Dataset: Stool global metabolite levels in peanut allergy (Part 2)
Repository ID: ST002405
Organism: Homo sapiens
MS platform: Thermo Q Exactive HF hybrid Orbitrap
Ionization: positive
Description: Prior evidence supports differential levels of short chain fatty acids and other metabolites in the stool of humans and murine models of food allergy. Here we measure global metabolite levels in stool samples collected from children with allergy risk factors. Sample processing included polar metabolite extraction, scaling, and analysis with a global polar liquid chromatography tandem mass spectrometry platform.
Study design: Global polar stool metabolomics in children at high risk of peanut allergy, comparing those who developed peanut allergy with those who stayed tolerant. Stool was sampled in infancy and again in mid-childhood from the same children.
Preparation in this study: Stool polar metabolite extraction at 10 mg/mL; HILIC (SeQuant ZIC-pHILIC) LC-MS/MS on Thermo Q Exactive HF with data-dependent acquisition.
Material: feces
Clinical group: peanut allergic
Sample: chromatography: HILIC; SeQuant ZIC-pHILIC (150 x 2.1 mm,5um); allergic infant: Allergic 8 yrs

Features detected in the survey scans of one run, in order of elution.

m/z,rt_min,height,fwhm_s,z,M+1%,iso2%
349.257,3.54,2.5e5,18,-,-,-
304.155,3.54,2.1e5,14,-,-,-
136.076,3.54,2.1e5,19,-,-,-
312.144,3.54,2.0e5,16,-,-,-
277.201,3.54,1.9e5,12,-,-,-
290.196,3.54,1.9e5,16,-,-,-
609.332,3.54,1.8e5,10,-,-,-
213.149,3.54,1.8e5,12,-,-,-
373.244,3.54,1.7e5,10,-,-,-
390.285,3.54,1.7e5,12,-,-,-
262.165,3.54,1.6e5,18,-,-,-
285.181,3.54,1.6e5,9,-,-,-
336.191,3.54,1.5e5,9,-,-,-
484.285,3.54,1.4e5,12,-,-,-
253.144,3.54,1.3e5,11,-,-,-
378.248,3.54,1.3e5,12,-,-,-
344.243,3.54,1.2e5,23,-,-,-
273.180,3.54,1.2e5,7,-,-,-
643.332,3.54,1.2e5,13,-,-,-
423.273,3.54,1.1e5,14,-,-,-
293.150,3.54,1.1e5,14,-,-,-
343.212,3.54,1.1e5,13,-,-,-
499.838,3.54,1.1e5,7,-,-,-
484.326,3.54,1.1e5,11,-,-,-
216.160,3.57,5.3e5,14,-,-,-
309.180,3.57,5.2e5,11,1,33,-
470.264,3.57,4.4e5,9,-,-,-
349.259,3.57,4.2e5,12,-,-,-
318.227,3.57,3.8e5,9,-,-,-
347.244,3.57,2.9e5,11,-,-,-
327.216,3.57,2.6e5,23,-,-,-
466.291,3.57,2.5e5,9,-,-,-
348.275,3.57,2.4e5,7,-,-,-
359.228,3.57,2.4e5,11,-,-,-
645.349,3.57,2.4e5,13,-,-,-
259.096,3.57,2.1e5,14,-,-,-
255.160,3.57,2.0e5,11,-,-,-
607.309,3.57,2.0e5,7,-,-,-
362.171,3.57,1.9e5,10,-,-,-
452.310,3.57,1.8e5,11,1,46,-
